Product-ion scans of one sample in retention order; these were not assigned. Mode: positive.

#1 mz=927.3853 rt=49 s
[513.180,100] [927.380,81] [867.357,62] [513.354,31] [453.157,21] [437.194,12] [457.173,4] [496.216,4]
[512.245,4] [529.206,3] [379.104,3] [513.306,3] [616.189,2]

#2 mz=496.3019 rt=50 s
[496.305,100] [100.114,16] [437.193,8] [397.200,5] [119.086,2] [443.323,2] [263.126,2] [479.335,2]
[283.176,2] [479.390,2] [387.185,2] [83.088,1] [438.192,1] [479.193,1] [197.187,1] [461.358,1]
[479.159,1] [438.170,1] [425.348,1] [460.356,1] [455.255,1] [436.176,1] [425.304,1] [397.349,1]

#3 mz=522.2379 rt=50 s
[449.148,100] [393.086,38] [522.240,16] [337.022,10] [505.217,9] [260.993,5] [437.192,3] [466.180,2]

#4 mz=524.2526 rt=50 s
[451.164,100] [395.102,18] [524.252,17] [331.131,13] [433.154,9] [387.193,9] [507.227,7] [377.091,5]

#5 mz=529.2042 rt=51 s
[473.147,100] [529.207,55] [409.172,20] [469.153,2] [457.194,2]

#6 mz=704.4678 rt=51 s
[290.270,100] [704.478,13] [438.194,3]

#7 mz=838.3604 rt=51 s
[453.165,100] [454.171,98] [838.360,88] [423.158,75] [424.162,68] [438.194,14] [424.218,13] [423.222,13]
[437.193,12] [638.155,9] [422.200,9] [415.215,9] [432.240,8] [407.156,6] [440.204,5] [442.250,3]
[439.200,3] [638.173,3] [405.166,3] [421.200,2] [451.162,2] [416.209,2] [421.210,2] [417.232,2]

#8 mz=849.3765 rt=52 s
[435.171,100] [437.193,86] [849.378,42] [417.217,12] [416.215,10] [453.167,6] [415.214,5] [418.220,5]
[433.242,4] [435.242,3] [434.237,2] [432.238,2]

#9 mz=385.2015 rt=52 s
[133.065,100] [251.128,49] [385.197,11] [105.069,4] [325.165,4] [171.114,3] [367.199,2] [350.281,2]

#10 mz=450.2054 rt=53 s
[433.174,100] [119.086,38] [450.205,25] [409.174,6] [394.088,5] [397.321,4] [135.080,4] [406.230,3]
[338.025,3] [393.087,3] [349.102,2]

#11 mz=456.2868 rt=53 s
[88.114,100] [439.344,81] [403.323,79] [59.064,76] [421.334,68] [375.327,33] [119.086,30] [385.305,30]
[397.203,27] [156.138,24] [439.249,16] [337.193,16] [263.124,15] [393.345,14] [303.231,11] [261.111,11]
[60.085,10] [279.229,10] [223.167,10] [209.152,9] [367.302,8] [217.195,8] [333.244,8] [197.154,8]
[410.274,7] [133.064,7] [149.100,7] [325.224,6]

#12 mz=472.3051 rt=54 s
[88.114,100] [88.076,25] [437.353,21] [401.344,21] [419.350,20] [74.099,20] [133.066,14] [437.298,12]
[274.151,11] [295.222,11] [391.356,10] [455.377,9] [59.064,8] [303.165,8] [455.335,8] [153.090,7]
[251.129,7] [455.361,6] [391.209,6] [119.085,5] [277.211,5] [455.320,5] [454.173,5] [454.261,5]
[437.326,5] [391.333,4] [328.196,4] [321.160,4]

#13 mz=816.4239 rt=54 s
[415.211,100] [251.128,50] [385.202,40] [432.241,35] [402.227,30] [816.431,27] [439.251,16] [281.137,16]
[119.085,13] [474.280,13] [133.065,12] [263.125,9] [261.112,8] [457.261,7] [420.181,5] [397.198,4]
[616.167,4] [135.080,3] [323.177,3] [419.182,3] [235.137,2] [161.140,2]

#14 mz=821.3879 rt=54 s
[437.194,100] [407.183,89] [821.383,34] [453.168,4] [479.241,3]

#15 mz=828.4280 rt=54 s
[414.225,100] [397.201,98] [415.213,62] [828.437,50] [432.238,37] [119.086,17] [263.128,16] [437.194,4]
[135.079,4] [281.139,3] [247.135,3] [207.103,2] [133.064,2]

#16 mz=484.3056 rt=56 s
[484.305,100] [88.114,33] [431.352,19] [467.374,16] [449.364,14] [403.357,12] [413.340,9] [100.113,8]
[389.340,3] [251.127,2] [88.077,2] [421.370,2] [133.066,2] [482.759,2] [395.332,1] [385.343,1]
[397.198,1] [317.246,1] [333.279,1] [371.333,1] [385.200,1] [279.232,1] [319.227,1] [263.201,1]

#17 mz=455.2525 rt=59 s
[455.254,100] [59.064,22] [395.160,2] [397.195,1] [395.113,1] [119.083,1] [437.258,1] [420.326,1]
[438.339,1] [335.178,1] [143.152,1] [395.249,1] [263.132,1] [438.351,1] [437.348,1] [143.119,1]

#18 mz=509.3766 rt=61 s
[509.380,100] [474.365,18] [492.379,16] [339.250,9] [456.344,8] [438.347,6] [231.248,5] [378.278,4]
[491.376,3] [342.256,2] [414.349,2] [507.680,1] [230.247,1] [491.355,1] [455.363,1] [432.362,1]
[404.366,1] [341.260,1] [317.246,1] [280.237,1] [474.399,1] [449.154,1] [250.202,1] [437.207,1]
[230.259,1] [135.081,1] [249.186,1] [127.068,1]

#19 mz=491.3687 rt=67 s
[491.369,100] [473.364,13] [432.216,13] [377.327,9] [435.185,4] [474.307,3] [437.336,3] [387.245,2]
[394.346,2] [455.353,2] [390.160,2] [286.251,2] [474.270,1] [373.305,1] [437.356,1] [59.066,1]
[339.264,1]

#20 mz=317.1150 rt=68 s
[317.115,100] [282.250,25] [256.965,16] [300.262,14] [264.242,10] [246.233,6] [110.109,4] [95.088,3]
[123.116,2] [300.224,2] [282.275,2] [69.075,2] [98.976,2] [119.085,2] [196.919,1] [193.158,1]
[177.169,1] [136.118,1] [71.091,1] [124.119,1] [67.054,1] [257.975,1] [109.102,1] [236.246,1]
[214.144,1] [83.088,1] [180.189,1] [152.158,1]

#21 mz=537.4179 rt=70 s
[520.238,100] [502.401,85] [520.410,45] [450.158,37] [519.404,34] [501.393,27] [340.250,23] [341.254,20]
[389.339,19] [393.093,16] [277.213,16] [337.025,14] [105.069,13] [519.364,12] [394.084,12] [420.193,9]
[391.268,9] [168.110,9] [449.151,9] [466.383,8] [484.371,7] [477.281,7] [372.301,7] [399.308,7]
[249.177,7] [457.345,6] [133.062,6] [224.168,6]

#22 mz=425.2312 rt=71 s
[133.065,100] [291.158,62] [425.230,51] [159.115,37] [233.114,31] [239.152,31] [408.338,27] [240.156,25]
[187.113,20] [141.093,18] [157.100,12] [135.083,10] [249.101,10] [338.193,9] [408.315,7] [407.341,7]
[390.314,7] [177.133,7] [172.980,6] [169.102,6] [128.060,6] [372.287,5] [365.224,5] [119.086,5]
[89.061,5] [324.162,4] [229.161,4] [99.046,4]

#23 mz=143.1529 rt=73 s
[143.154,100] [59.064,14] [101.109,12] [84.083,5] [102.093,3] [128.063,1] [60.049,1] [125.100,1]

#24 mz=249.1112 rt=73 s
[133.065,100] [249.112,41] [105.069,20] [143.087,9] [219.118,7] [79.055,6] [166.133,6] [77.040,5]
[151.073,5] [231.105,5] [69.034,5] [234.138,3] [99.047,3] [203.125,3] [202.076,3] [103.058,3]
[128.059,2] [119.089,2] [109.108,2]

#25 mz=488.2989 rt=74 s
[488.300,100] [471.271,58] [415.212,46] [119.086,38] [249.111,25] [133.065,21] [391.334,12] [135.082,11]
[417.376,11] [435.381,10] [309.169,9] [281.138,9] [231.099,8] [471.322,8] [74.098,6] [408.373,6]
[291.158,5] [177.119,5] [453.400,5] [359.202,4] [471.351,4] [471.390,4] [107.083,3] [277.109,3]
[295.118,3] [417.360,3] [121.070,3] [195.121,2]

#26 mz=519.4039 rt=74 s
[519.403,100] [501.391,37] [184.075,26] [483.377,18] [403.359,13] [501.319,13] [323.278,12] [185.075,9]
[437.195,9] [465.360,8] [416.216,8] [459.257,8] [405.297,8] [393.091,7] [385.345,5] [104.107,5]
[105.109,5] [501.350,5] [484.320,5] [223.169,4] [125.001,4] [415.306,3] [502.236,3] [484.309,3]
[59.066,3] [462.325,3] [459.225,3] [439.365,3]

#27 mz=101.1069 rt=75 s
[101.110,100] [59.063,30] [84.090,13] [56.061,5] [55.061,2] [60.047,2] [56.069,1]

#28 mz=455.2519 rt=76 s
[455.253,100] [59.064,27] [419.350,17] [119.085,13] [401.339,12] [283.168,7] [284.172,6] [438.358,6]
[437.371,6] [438.345,5] [187.100,4] [133.066,3] [257.185,2] [438.241,2] [395.342,2] [147.114,2]
[133.087,2] [355.192,1] [145.105,1] [321.155,1] [133.106,1] [284.183,1] [149.024,1] [395.159,1]
[319.267,1]

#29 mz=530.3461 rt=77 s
[281.247,100] [317.269,63] [513.415,44] [389.267,39] [88.112,31] [263.239,28] [299.257,24] [494.319,15]
[245.223,15] [477.393,14] [495.399,13] [389.252,10] [100.111,10] [520.338,10] [471.257,10] [233.180,9]
[459.384,9] [161.130,8] [516.303,7] [133.103,6] [151.113,6] [249.108,6] [203.177,5] [253.256,5]
[103.038,5] [279.237,5] [517.304,5] [225.185,5]

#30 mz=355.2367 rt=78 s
[59.063,100] [221.130,15] [133.063,14] [254.145,13] [338.181,11] [338.345,11] [98.986,11] [119.091,10]
[199.069,9] [175.016,8] [105.073,6] [221.111,6] [88.112,6] [159.126,5] [253.146,3] [234.885,3]

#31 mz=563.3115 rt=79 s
[563.314,100] [533.780,8] [104.108,8] [503.183,4] [544.340,3] [503.316,3] [184.071,3] [343.190,2]
[550.315,2] [526.325,2] [561.502,2] [546.410,2] [524.775,1] [479.196,1] [465.232,1] [86.099,1]
[502.331,1] [319.199,1]

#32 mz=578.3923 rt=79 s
[520.340,100] [184.074,15] [578.392,11] [502.329,7] [451.164,3] [104.108,3] [561.271,3]

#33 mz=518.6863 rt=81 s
[459.231,100] [184.073,61] [456.185,46] [455.187,43] [502.327,35] [88.119,23] [384.300,21] [501.408,18]
[427.217,17] [104.106,15] [483.333,12] [473.187,12] [484.257,6] [385.351,5] [81.072,5] [147.122,3]
[124.997,3]

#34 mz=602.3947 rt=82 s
[544.340,100] [184.073,13] [602.391,11] [526.323,5] [104.108,3]

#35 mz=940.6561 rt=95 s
[518.320,100] [940.657,25] [496.335,11] [459.247,7] [519.321,5] [520.329,3]

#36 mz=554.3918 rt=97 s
[496.340,100] [184.074,14] [554.394,13] [478.329,8] [104.108,3]

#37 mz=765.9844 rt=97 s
[518.322,100] [459.246,30] [765.986,20] [519.328,8] [104.107,2]

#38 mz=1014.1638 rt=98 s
[518.322,100] [1014.155,71] [519.326,45] [459.251,23] [460.253,8] [496.339,5] [991.675,4]

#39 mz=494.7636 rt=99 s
[436.168,100] [431.189,62] [435.165,54] [184.075,39] [478.218,37] [229.002,29] [104.110,24] [183.041,21]
[165.030,17] [454.188,17] [229.008,15] [230.013,12] [464.270,11] [477.231,6] [88.115,5]

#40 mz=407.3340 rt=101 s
[239.150,100] [282.053,44] [133.088,31] [347.200,20] [149.020,19] [89.062,15] [167.042,14] [155.012,14]
[390.112,11] [150.067,10] [149.133,10] [324.157,10] [265.198,9] [109.096,8] [59.064,8] [224.055,8]
[69.074,7] [347.179,5] [325.163,5] [281.050,5]

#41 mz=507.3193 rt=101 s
[496.340,100] [459.248,39] [507.324,25] [184.072,21] [478.328,12] [104.107,9] [497.343,7] [313.272,4]
[462.285,3] [460.248,2]

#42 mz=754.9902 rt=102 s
[518.321,100] [496.340,78] [754.990,24] [459.246,18] [519.328,9] [497.343,7] [478.328,7] [184.072,7]
[104.107,4]

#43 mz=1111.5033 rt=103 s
[1111.509,100] [518.320,39] [519.325,25] [616.177,7] [459.248,2] [1013.662,2] [460.249,1] [496.341,1]

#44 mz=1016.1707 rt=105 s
[1016.162,100] [496.338,8] [518.321,7] [1014.654,6] [1013.652,6] [991.667,6] [992.675,6] [544.335,3]
[519.329,3] [522.355,3] [497.344,2] [520.323,2] [459.255,1] [1012.918,1] [478.325,1] [184.073,1]
[768.501,1] [104.108,1] [460.250,1] [510.350,1] [521.332,1] [523.367,1]

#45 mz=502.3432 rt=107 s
[502.347,100] [443.274,34] [459.247,15] [405.358,5] [399.245,4] [313.276,4] [441.238,3] [104.108,3]
[339.291,2] [161.016,2] [485.288,2] [422.383,2] [319.284,1] [461.228,1] [401.199,1] [131.007,1]
[485.396,1] [205.159,1] [361.273,1] [189.162,1]

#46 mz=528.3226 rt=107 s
[469.291,100] [487.203,38] [104.108,19] [478.330,11] [339.290,11] [504.345,11] [425.264,9] [498.787,9]
[161.018,5] [345.297,4] [219.054,4] [240.103,3] [511.402,3] [431.188,3] [457.201,3] [162.946,3]
[313.274,3] [353.131,2] [86.099,2] [321.211,2] [487.310,2]

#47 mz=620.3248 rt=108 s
[620.323,100] [560.302,10] [504.275,6] [184.072,5] [457.202,3] [104.108,3] [501.228,3] [321.208,2]
[445.200,2] [465.177,1] [162.945,1] [603.457,1] [522.348,1] [441.212,1] [521.229,1] [579.385,1]
[603.347,1]

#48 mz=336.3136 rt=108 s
[151.096,100] [319.284,37] [336.313,31] [89.061,23] [133.086,10] [169.158,3]

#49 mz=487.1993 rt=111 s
[487.198,100] [219.056,11] [353.129,9] [171.138,1] [443.320,1] [470.394,1] [245.230,1] [434.383,1]
[374.343,1]

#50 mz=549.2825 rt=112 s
[549.284,100] [532.277,33] [59.064,9] [184.071,8] [119.086,7] [185.077,3] [120.090,3] [435.162,2]
[519.279,2] [437.188,2] [264.128,2] [398.203,2] [133.066,2] [437.204,2] [531.359,2] [505.333,1]
[263.121,1] [531.441,1] [489.334,1] [412.178,1] [235.148,1] [307.114,1] [397.212,1] [229.006,1]
[504.354,1] [490.254,1] [151.075,1] [531.277,1]

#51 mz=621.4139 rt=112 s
[621.415,100] [522.355,50] [184.074,5] [561.316,4] [505.281,3] [341.182,2] [321.208,2] [104.108,2]
[504.356,2] [466.189,2] [561.292,2] [458.224,2] [322.198,2] [458.201,1] [504.278,1] [319.190,1]
[563.435,1] [561.387,1]

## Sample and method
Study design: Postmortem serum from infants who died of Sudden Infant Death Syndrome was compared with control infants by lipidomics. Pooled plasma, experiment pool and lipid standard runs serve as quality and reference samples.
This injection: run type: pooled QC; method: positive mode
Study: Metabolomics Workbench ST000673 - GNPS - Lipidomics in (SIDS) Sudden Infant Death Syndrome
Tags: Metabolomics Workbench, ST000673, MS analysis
